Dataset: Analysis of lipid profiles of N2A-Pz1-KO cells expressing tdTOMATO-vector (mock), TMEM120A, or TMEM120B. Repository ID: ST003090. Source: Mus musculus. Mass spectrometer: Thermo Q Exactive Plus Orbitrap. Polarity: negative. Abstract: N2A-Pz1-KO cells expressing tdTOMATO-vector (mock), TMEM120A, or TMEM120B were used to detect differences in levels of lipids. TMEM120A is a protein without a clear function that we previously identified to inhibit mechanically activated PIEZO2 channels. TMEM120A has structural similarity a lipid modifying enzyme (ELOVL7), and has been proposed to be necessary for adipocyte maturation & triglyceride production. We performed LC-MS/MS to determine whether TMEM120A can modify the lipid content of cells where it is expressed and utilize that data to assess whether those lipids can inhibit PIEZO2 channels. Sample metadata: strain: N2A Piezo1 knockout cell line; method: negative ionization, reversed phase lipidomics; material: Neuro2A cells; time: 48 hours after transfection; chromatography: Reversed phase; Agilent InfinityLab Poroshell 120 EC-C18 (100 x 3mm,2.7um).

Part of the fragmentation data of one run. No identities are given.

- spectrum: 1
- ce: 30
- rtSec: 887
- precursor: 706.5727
mass/charge,Rel. Int.
646.6144,100
392.3895,22
390.3741,32
364.3588,6
349.3477,7
347.3303,7
263.2379,7
237.2222,10
235.2066,8
59.0137,92

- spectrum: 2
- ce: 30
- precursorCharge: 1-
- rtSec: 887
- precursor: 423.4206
mass/charge,Rel. Int.
423.4209,100
72.7894,1

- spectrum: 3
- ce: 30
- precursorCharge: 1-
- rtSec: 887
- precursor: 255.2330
mass/charge,Rel. Int.
255.2331,100
71.6310,1

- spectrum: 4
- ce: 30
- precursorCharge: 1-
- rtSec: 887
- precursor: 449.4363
mass/charge,Rel. Int.
449.4364,100
367.3598,1
200.9035,1
97.0322,2

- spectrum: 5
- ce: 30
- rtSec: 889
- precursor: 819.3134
mass/charge,Rel. Int.
745.5588,16
283.2662,5
282.2533,16
281.2486,28
256.2374,6
255.2334,14
97.0344,7
97.0276,13
60.0171,6
59.0137,100

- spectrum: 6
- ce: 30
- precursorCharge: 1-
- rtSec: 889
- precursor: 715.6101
mass/charge,Rel. Int.
97.0319,2
59.0137,100

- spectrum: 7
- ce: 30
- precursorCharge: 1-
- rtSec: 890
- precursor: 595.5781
mass/charge,Rel. Int.
97.0277,3
59.0137,100

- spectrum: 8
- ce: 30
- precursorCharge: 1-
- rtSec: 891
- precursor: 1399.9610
mass/charge,Rel. Int.
1399.9618,81
671.4653,40
417.2398,7
407.2197,9
389.2096,21
281.2485,63
279.2327,8
253.2174,100
152.9959,46
97.0305,7

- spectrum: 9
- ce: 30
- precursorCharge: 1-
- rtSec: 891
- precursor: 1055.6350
mass/charge,Rel. Int.
312.2909,100

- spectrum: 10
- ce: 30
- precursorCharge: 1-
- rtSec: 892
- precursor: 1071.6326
mass/charge,Rel. Int.
312.2908,100
134.9875,6

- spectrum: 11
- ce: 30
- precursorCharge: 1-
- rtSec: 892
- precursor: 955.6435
mass/charge,Rel. Int.
881.6838,3
312.2909,100
141.0172,5
123.0063,3

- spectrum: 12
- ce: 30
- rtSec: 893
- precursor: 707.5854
mass/charge,Rel. Int.
647.6182,51
646.6190,3
393.3927,11
392.3902,9
391.3771,9
390.3743,6
237.2229,3
235.2074,4
97.0269,4
59.0137,100

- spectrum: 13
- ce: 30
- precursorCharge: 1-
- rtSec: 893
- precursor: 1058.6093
mass/charge,Rel. Int.
543.8655,11
337.0329,11
315.2981,14
314.2965,55
313.2938,100
312.2904,56
258.0114,9
212.7746,9
97.0310,21
85.8939,10

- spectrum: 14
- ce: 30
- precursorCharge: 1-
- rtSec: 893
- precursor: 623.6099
mass/charge,Rel. Int.
59.0137,100

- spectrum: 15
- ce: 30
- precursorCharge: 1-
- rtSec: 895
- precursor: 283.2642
mass/charge,Rel. Int.
283.2644,100
97.0300,1

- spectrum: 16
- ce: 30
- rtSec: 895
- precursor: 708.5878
mass/charge,Rel. Int.
648.6247,29
393.3942,3
392.3894,6
263.2383,2
237.2230,3
97.0324,5
61.9883,4
60.0170,5
59.0137,100

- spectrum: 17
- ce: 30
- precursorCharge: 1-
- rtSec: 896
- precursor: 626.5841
mass/charge,Rel. Int.
544.2181,2
158.9316,2
97.0318,3
61.9883,100
61.0180,3
60.0172,5
59.0138,33

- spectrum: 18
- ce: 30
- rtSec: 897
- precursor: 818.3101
mass/charge,Rel. Int.
744.5523,9
312.2910,5
283.2629,3
281.2484,33
255.2337,14
253.2166,3
200.9360,3
97.0334,4
97.0268,3
59.0137,100

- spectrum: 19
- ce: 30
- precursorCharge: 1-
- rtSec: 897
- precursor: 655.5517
mass/charge,Rel. Int.
423.0255,3
341.8620,2
202.0545,4
202.0381,4
97.0291,16
89.0744,2
72.0273,3
61.9884,7
59.0137,100

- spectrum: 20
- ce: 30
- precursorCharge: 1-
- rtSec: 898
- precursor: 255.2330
mass/charge,Rel. Int.
255.2332,100
97.0309,1

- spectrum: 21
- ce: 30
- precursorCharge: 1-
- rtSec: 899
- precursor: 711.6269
mass/charge,Rel. Int.
651.6370,3
61.9883,100
59.0138,4

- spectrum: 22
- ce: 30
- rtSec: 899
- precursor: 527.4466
mass/charge,Rel. Int.
527.4460,100
257.1556,4
97.0340,5
97.0270,6
58.9254,2

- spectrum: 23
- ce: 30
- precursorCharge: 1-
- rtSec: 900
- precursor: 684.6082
mass/charge,Rel. Int.
252.9723,7
97.0286,12
61.9883,45
59.0137,100

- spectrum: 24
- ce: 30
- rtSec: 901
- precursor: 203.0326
mass/charge,Rel. Int.
121.0296,100
59.0137,3

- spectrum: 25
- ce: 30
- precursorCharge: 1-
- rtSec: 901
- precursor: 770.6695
mass/charge,Rel. Int.
309.2808,2
307.2648,3
281.2489,4
121.0296,100
97.0275,5
59.0138,4

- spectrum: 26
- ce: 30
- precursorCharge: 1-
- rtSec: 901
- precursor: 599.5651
mass/charge,Rel. Int.
569.2620,63
494.5016,64
455.1216,64
228.2872,63
97.0337,66
97.0282,100
61.9884,93
59.0138,60

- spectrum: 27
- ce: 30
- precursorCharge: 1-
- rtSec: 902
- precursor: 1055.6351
mass/charge,Rel. Int.
312.2909,100
221.0047,3

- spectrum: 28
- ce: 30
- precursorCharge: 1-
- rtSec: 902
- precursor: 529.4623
mass/charge,Rel. Int.
529.4621,100
440.0797,3
267.2693,5
236.0198,2
103.9107,2
97.0298,5

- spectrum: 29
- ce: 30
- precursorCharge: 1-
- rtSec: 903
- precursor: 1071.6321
mass/charge,Rel. Int.
312.3284,3
312.2908,100
312.2610,2
312.2539,3
206.9210,3
206.9035,4
134.9874,6
123.0062,2
97.0297,17

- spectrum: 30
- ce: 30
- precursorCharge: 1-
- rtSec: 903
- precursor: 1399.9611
mass/charge,Rel. Int.
1399.9613,73
671.4660,38
643.4396,5
417.2419,8
407.2204,9
389.2090,21
281.2486,69
279.2328,7
253.2174,100
152.9958,48

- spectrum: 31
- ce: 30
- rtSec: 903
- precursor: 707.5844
mass/charge,Rel. Int.
647.6183,12
393.3923,2
391.3779,3
97.0336,2
97.0274,3
59.0137,100

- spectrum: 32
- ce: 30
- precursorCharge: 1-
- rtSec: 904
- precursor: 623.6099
mass/charge,Rel. Int.
97.0308,5
59.0137,100

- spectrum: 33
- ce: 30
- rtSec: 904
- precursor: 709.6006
mass/charge,Rel. Int.
649.6336,72
393.3931,26
392.3899,17
366.3748,6
350.3491,7
263.2373,7
237.2222,9
72.0916,6
61.9883,9
59.0137,100

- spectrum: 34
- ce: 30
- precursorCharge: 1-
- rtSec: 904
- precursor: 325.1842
mass/charge,Rel. Int.
325.1844,100
267.7450,1
183.0756,1
183.0119,3
153.9575,1
110.8977,1
97.0311,1
59.0138,1

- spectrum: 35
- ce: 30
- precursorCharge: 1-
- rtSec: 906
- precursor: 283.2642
mass/charge,Rel. Int.
283.2643,100
97.0280,2

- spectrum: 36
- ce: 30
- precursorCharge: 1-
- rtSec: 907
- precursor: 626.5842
mass/charge,Rel. Int.
560.7046,16
339.1619,16
319.8182,16
241.0789,15
124.1505,13
97.0333,18
97.0280,30
63.0678,13
61.9883,100
59.0136,41

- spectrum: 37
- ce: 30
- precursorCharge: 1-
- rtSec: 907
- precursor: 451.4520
mass/charge,Rel. Int.
451.4521,100
320.7133,1
163.9451,1
97.0328,1
97.0275,2

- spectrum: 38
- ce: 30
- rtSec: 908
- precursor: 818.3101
mass/charge,Rel. Int.
744.5530,9
695.4481,3
382.4134,2
281.2487,30
255.2336,12
253.2172,3
245.1497,2
97.0321,8
59.0137,100

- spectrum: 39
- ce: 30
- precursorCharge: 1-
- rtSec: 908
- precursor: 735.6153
mass/charge,Rel. Int.
675.6549,10
453.1508,3
434.3574,3
327.9201,2
276.2410,3
181.9484,3
97.0309,5
71.8774,2
59.0137,100

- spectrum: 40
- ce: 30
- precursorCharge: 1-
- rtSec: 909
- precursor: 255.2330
mass/charge,Rel. Int.
255.2331,100
97.0293,1

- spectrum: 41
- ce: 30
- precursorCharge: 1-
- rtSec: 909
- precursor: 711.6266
mass/charge,Rel. Int.
651.6468,6
97.0325,4
97.0259,2
61.9883,100
59.0137,16

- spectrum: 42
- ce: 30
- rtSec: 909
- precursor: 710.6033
mass/charge,Rel. Int.
650.6418,34
620.1869,2
394.3967,4
393.3943,9
392.3898,8
238.2261,4
97.0297,5
61.9883,11
60.0171,4
59.0137,100

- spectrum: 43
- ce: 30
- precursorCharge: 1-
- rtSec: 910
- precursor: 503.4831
mass/charge,Rel. Int.
503.4830,100
336.7116,3
313.9185,3
260.0892,3
202.0498,3
154.8983,3
101.1238,3
97.0297,5
55.9450,5

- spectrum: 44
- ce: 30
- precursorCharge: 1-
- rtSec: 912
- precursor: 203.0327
mass/charge,Rel. Int.
121.0296,100
59.0138,3

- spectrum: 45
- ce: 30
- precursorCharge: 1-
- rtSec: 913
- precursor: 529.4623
mass/charge,Rel. Int.
529.4592,100
246.2998,4
211.0708,4
97.0319,6
97.0266,4
92.0930,3

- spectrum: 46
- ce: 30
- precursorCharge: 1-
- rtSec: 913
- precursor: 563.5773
mass/charge,Rel. Int.
563.5771,100
234.0780,5
207.2368,5
201.1467,7
97.0341,11
97.0274,19
63.8899,4

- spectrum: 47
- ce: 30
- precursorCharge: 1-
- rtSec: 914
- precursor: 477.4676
mass/charge,Rel. Int.
477.4677,100
355.7558,1
351.7783,1
97.0309,1
61.0089,1
59.0136,1
53.0544,5
53.0517,1

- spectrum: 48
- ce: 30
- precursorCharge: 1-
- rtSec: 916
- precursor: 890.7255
mass/charge,Rel. Int.
842.5984,6
816.6884,52
577.0966,5
367.3580,100
366.3453,7
339.3263,41
264.9196,5
258.2699,6
196.0595,5
97.0290,9

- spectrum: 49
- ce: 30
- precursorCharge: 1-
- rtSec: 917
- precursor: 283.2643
mass/charge,Rel. Int.
283.2643,100
97.0339,1
97.0268,1

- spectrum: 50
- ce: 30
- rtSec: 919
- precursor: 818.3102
mass/charge,Rel. Int.
784.7863,2
744.5612,9
555.3447,2
465.3111,3
312.2919,5
281.2490,27
255.2332,13
253.2178,2
97.0329,7
59.0137,100

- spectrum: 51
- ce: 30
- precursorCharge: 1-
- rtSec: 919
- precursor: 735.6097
mass/charge,Rel. Int.
735.6094,72
720.5861,100
311.2020,5
243.1393,4
175.0763,8
167.0231,3
121.0295,33
97.0322,10
80.0691,6
59.0137,23

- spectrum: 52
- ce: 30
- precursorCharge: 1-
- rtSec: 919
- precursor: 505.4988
mass/charge,Rel. Int.
505.4992,100
148.8151,1
97.0293,2
87.0224,1

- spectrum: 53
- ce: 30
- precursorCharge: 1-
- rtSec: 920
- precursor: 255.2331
mass/charge,Rel. Int.
255.2331,100
97.0325,1

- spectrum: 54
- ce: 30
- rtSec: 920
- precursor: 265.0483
mass/charge,Rel. Int.
265.0484,6
121.0296,100
97.0315,3
96.9602,98
59.0137,2

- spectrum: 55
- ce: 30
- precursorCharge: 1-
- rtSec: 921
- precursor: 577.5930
mass/charge,Rel. Int.
577.5934,100
471.0666,8
270.2852,8
109.9524,8
97.0300,20
79.0348,8

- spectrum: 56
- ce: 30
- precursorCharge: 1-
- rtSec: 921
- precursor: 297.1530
mass/charge,Rel. Int.
297.1530,100
264.9841,2
184.0204,2
183.0108,3
173.0433,1
167.8792,1
97.0318,3
71.9156,6
71.9112,4

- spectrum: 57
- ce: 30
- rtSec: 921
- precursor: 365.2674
mass/charge,Rel. Int.
365.2678,19
283.2644,100
255.2330,5
59.0137,10

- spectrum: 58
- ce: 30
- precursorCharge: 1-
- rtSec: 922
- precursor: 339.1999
mass/charge,Rel. Int.
339.1999,100
257.2386,1
203.1003,1
184.0199,1
183.0121,3
97.0319,2
68.9134,1

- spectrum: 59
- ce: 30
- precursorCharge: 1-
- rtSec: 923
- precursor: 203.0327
mass/charge,Rel. Int.
121.0296,100
59.0137,2

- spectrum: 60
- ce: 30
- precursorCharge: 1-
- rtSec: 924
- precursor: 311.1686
mass/charge,Rel. Int.
311.1688,100
208.1222,1
184.0205,1
183.0117,4
97.0336,2
97.0265,1

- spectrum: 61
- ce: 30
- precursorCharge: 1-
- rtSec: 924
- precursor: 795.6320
mass/charge,Rel. Int.
735.6031,100
720.5914,82
292.7510,25
271.7708,19
121.0299,25
97.0325,71
67.9515,22
59.0138,95

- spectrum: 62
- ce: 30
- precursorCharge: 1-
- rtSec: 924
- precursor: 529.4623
mass/charge,Rel. Int.
529.4618,100
511.8485,6
312.0792,5
305.1513,5
284.8540,6
123.0612,5
113.8829,5
97.0324,6
74.9355,5
58.9136,5

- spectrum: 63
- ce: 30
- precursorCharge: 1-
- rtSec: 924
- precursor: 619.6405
mass/charge,Rel. Int.
619.6400,100
560.7856,6
482.0957,6
278.7068,6
156.8039,6
139.8600,5
97.0316,11
97.0262,5
90.9985,5
72.0398,32

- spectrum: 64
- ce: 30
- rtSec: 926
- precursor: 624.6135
mass/charge,Rel. Int.
232.9745,10
152.9493,7
97.0315,9
61.9883,11
59.0138,100

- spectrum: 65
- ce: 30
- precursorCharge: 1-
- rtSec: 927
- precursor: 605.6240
mass/charge,Rel. Int.
605.6223,100
445.4471,7
417.0357,7
328.6776,6
296.6792,7
228.9380,8
201.9223,7
154.0076,6
115.8931,7
97.0279,10

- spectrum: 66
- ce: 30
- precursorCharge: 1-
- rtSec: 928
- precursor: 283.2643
mass/charge,Rel. Int.
283.2644,100
97.0277,1

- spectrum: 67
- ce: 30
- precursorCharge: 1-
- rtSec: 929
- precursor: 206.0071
mass/charge,Rel. Int.
61.9883,100

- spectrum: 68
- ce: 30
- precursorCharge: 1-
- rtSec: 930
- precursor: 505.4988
mass/charge,Rel. Int.
505.4990,100
438.9081,1
208.1725,1
144.1907,1
132.0862,1
97.0331,2
97.0263,1
84.9116,1

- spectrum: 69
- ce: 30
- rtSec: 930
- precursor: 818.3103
mass/charge,Rel. Int.
777.7000,3
744.5583,9
312.2908,5
311.2447,3
281.2488,33
255.2338,12
201.1314,4
97.0340,6
97.0274,9
59.0138,100

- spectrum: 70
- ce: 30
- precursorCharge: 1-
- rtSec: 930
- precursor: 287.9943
mass/charge,Rel. Int.
229.9897,2
227.9734,9
203.9736,7
158.9394,6
97.0323,6
61.9883,3
59.0137,100

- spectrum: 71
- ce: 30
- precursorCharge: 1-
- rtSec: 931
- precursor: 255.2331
mass/charge,Rel. Int.
255.2891,1
255.2331,100
255.1781,1

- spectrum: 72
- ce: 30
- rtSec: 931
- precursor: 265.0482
mass/charge,Rel. Int.
265.0484,4
201.9408,3
121.0296,100
97.0281,7
96.9602,72

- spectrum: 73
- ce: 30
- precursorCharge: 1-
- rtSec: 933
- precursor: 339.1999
mass/charge,Rel. Int.
339.1999,100
288.1521,1
183.0127,2
168.1148,1
140.8884,1
115.0667,1
112.0060,1
97.0286,6

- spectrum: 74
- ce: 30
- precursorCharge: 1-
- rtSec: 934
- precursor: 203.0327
mass/charge,Rel. Int.
121.0296,100
59.0137,3

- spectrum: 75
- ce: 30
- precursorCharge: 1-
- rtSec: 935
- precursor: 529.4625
mass/charge,Rel. Int.
529.4622,100
256.0197,7
159.9631,7
118.8781,7
72.0484,7
50.0124,6

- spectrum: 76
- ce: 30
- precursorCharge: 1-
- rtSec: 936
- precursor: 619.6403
mass/charge,Rel. Int.
619.6392,100
511.1249,10
253.2974,7
245.1935,8
209.1771,7
206.1448,7
97.0320,12
97.0264,8

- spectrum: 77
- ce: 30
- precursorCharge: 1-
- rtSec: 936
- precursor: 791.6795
mass/charge,Rel. Int.
650.6329,9
543.4736,8
457.6950,8
97.0299,29
67.8899,7
59.0137,100

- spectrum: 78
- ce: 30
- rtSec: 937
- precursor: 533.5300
mass/charge,Rel. Int.
533.5304,100
386.1556,3
327.0439,3
270.1757,3
143.1487,3
97.0318,4
66.9888,2
60.9299,3

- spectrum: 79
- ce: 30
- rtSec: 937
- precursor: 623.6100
mass/charge,Rel. Int.
560.3114,19
394.9325,22
349.6900,18
244.9757,35
232.9765,36
188.9505,19
110.9411,15
97.0313,31
66.9839,17
59.0137,100

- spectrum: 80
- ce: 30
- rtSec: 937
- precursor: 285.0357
mass/charge,Rel. Int.
203.0327,33
182.9787,4
141.0172,4
121.0296,100
97.0321,4
97.0268,3
59.0138,15
54.8958,3

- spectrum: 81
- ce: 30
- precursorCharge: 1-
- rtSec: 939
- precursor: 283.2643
mass/charge,Rel. Int.
283.2643,100
283.2003,1

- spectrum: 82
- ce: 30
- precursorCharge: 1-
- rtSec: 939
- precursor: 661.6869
mass/charge,Rel. Int.
661.6873,100
246.8040,6
233.7663,5
98.0595,5
97.0330,7
97.0276,7

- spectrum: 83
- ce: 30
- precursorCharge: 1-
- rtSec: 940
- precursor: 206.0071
mass/charge,Rel. Int.
121.0297,2
61.9883,100

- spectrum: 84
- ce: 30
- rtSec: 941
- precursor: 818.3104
mass/charge,Rel. Int.
758.7352,4
744.5537,4
312.2916,3
281.2487,24
255.2321,6
239.2370,4
201.7641,4
97.0284,12
71.9278,3
59.0137,100

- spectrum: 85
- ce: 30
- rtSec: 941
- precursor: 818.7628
mass/charge,Rel. Int.
758.7339,4
744.5536,4
560.0023,2
281.2492,24
255.2325,11
253.2186,3
242.1075,2
239.2380,7
97.0301,4
59.0137,100

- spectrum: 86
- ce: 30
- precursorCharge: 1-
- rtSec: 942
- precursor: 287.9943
mass/charge,Rel. Int.
229.9892,3
228.9811,2
227.9731,9
203.9739,8
158.9392,8
97.0277,6
61.9883,5
59.0137,100

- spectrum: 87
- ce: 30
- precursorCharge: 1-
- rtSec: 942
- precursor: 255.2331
mass/charge,Rel. Int.
255.2887,1
255.2331,100
255.1777,1

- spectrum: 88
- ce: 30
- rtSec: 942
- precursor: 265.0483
mass/charge,Rel. Int.
265.0502,5
121.0296,100
96.9602,51

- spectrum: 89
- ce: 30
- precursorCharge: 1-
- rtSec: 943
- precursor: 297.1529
mass/charge,Rel. Int.
297.1530,100
272.0335,2
251.2335,1
250.0669,2
184.0194,2
183.0120,4
155.9090,1
151.0912,1
97.0343,4
97.0277,8

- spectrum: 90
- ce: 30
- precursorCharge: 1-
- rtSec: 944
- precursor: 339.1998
mass/charge,Rel. Int.
339.2000,100
257.2398,1
228.9945,1
183.0121,4
163.8678,1
157.9180,1
136.9867,1
97.0280,1
59.0139,1

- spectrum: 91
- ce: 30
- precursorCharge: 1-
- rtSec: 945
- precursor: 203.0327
mass/charge,Rel. Int.
121.0296,100
59.0137,3

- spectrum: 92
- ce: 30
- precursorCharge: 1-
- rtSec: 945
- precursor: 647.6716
mass/charge,Rel. Int.
647.6728,100
521.5256,10
521.1680,9
446.4152,11
412.4600,9
284.9448,9
203.0570,8
97.0305,16
93.8927,9

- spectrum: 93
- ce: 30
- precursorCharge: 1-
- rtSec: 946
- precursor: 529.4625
mass/charge,Rel. Int.
529.4616,100
310.1013,8
136.9839,7
102.1267,9
70.9225,6

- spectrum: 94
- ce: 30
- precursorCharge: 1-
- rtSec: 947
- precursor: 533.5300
mass/charge,Rel. Int.
533.5305,100
302.2459,5
292.2746,6
252.0485,4
171.2057,5
160.1168,5
97.0298,11
71.9675,5
62.0662,5
54.9753,5

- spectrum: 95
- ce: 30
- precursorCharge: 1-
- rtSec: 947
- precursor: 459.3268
mass/charge,Rel. Int.
459.3273,100
447.3979,3
148.8284,3
97.0314,6
59.0143,2
51.0385,5

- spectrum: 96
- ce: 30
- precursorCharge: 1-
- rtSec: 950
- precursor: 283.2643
mass/charge,Rel. Int.
283.2643,100

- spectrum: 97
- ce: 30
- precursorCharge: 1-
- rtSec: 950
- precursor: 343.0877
mass/charge,Rel. Int.
283.2650,2
241.0564,22
241.0204,7
199.0452,4
178.9884,5
121.0293,3
97.0330,7
97.0261,4
59.0137,100

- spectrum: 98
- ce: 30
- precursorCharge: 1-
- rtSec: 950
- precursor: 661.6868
mass/charge,Rel. Int.
661.6871,100
395.9027,6
359.9231,7
169.1880,6
97.0279,10

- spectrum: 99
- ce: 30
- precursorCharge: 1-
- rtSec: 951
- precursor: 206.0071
mass/charge,Rel. Int.
121.0295,2
61.9883,100

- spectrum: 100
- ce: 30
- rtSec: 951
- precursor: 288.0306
mass/charge,Rel. Int.
288.0305,3
229.9892,2
227.9731,8
206.0077,2
203.9736,8
158.9396,6
61.9883,7
59.0137,100

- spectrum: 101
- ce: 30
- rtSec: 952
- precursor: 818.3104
mass/charge,Rel. Int.
788.3686,3
744.5604,9
635.4442,4
337.4029,3
281.2473,23
255.2328,11
253.2164,5
245.0573,3
97.0293,15
59.0137,100

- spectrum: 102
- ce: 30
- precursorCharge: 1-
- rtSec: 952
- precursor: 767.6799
mass/charge,Rel. Int.
746.9966,4
678.9693,3
630.0716,3
521.6559,3
451.9897,3
451.2257,3
159.2008,3
97.0319,5
87.9414,3
59.0137,100

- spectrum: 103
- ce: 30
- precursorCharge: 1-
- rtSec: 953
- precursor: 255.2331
mass/charge,Rel. Int.
255.2892,1
255.2331,100
255.1781,1

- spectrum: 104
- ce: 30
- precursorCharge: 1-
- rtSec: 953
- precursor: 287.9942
mass/charge,Rel. Int.
287.9950,2
229.9895,2
227.9735,8
203.9731,8
158.9387,6
97.0342,2
97.0273,4
61.9883,6
59.0137,100

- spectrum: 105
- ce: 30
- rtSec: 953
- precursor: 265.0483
mass/charge,Rel. Int.
265.0484,4
121.0295,100
97.0307,2
96.9602,47
71.9187,6

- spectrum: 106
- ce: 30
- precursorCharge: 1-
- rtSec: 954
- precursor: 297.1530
mass/charge,Rel. Int.
297.1531,100
294.1402,1
256.2030,1
191.0016,1
183.0122,5
155.8833,1
135.0388,1
97.0340,1
97.0284,3
54.0839,1

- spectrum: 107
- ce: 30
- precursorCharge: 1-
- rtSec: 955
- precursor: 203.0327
mass/charge,Rel. Int.
121.0296,100
59.0137,3

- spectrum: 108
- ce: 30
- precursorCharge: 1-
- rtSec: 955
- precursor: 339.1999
mass/charge,Rel. Int.
339.1999,100
183.0119,3
134.0827,1
97.0287,1
59.0135,1

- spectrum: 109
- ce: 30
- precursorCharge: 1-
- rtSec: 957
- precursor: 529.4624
mass/charge,Rel. Int.
529.4617,100
179.3160,14
167.7775,12
97.1162,12
97.0291,18
72.7941,38
60.3022,13
50.5504,11
50.5404,11

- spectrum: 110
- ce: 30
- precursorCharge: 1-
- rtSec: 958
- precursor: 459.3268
mass/charge,Rel. Int.
459.3271,100
454.9207,3
384.9222,3
284.8689,4
240.0568,3
97.0318,19
89.9507,3
51.0384,5

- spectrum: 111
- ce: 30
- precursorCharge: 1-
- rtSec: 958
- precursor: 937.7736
mass/charge,Rel. Int.
377.6074,31
272.4291,32
124.3449,26
97.0331,39
97.0276,44
81.1117,27
72.8087,52
72.8046,100
67.6617,27
65.6986,27

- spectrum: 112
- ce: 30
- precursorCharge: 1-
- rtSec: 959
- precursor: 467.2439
mass/charge,Rel. Int.
407.2797,13
201.2028,14
138.0114,7
97.0336,12
97.0272,19
59.0137,100
54.9417,6
54.0133,8

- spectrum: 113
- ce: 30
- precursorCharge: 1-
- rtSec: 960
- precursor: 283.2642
mass/charge,Rel. Int.
283.2643,100
283.1982,1

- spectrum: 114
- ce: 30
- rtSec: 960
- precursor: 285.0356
mass/charge,Rel. Int.
203.0330,30
141.0171,6
121.0295,100
97.0301,3
59.0137,12

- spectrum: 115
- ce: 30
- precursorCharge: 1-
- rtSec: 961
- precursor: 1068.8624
mass/charge,Rel. Int.
994.8255,22
929.6286,4
531.5193,4
505.4990,52
477.4632,7
309.2808,9
281.2802,6
281.2487,100
240.7258,3
97.0288,4

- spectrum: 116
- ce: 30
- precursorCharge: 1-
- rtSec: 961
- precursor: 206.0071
mass/charge,Rel. Int.
121.0299,3
61.9883,100

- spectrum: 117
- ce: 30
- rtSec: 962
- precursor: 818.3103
mass/charge,Rel. Int.
801.7874,5
744.5540,8
702.5514,5
312.2909,5
281.2484,31
255.2339,15
247.7659,5
97.0336,5
97.0282,7
59.0137,100

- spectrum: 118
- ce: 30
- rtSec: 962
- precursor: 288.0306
mass/charge,Rel. Int.
288.0315,3
229.9896,3
227.9736,7
206.0071,2
203.9731,8
158.9391,7
61.9883,7
59.0137,100
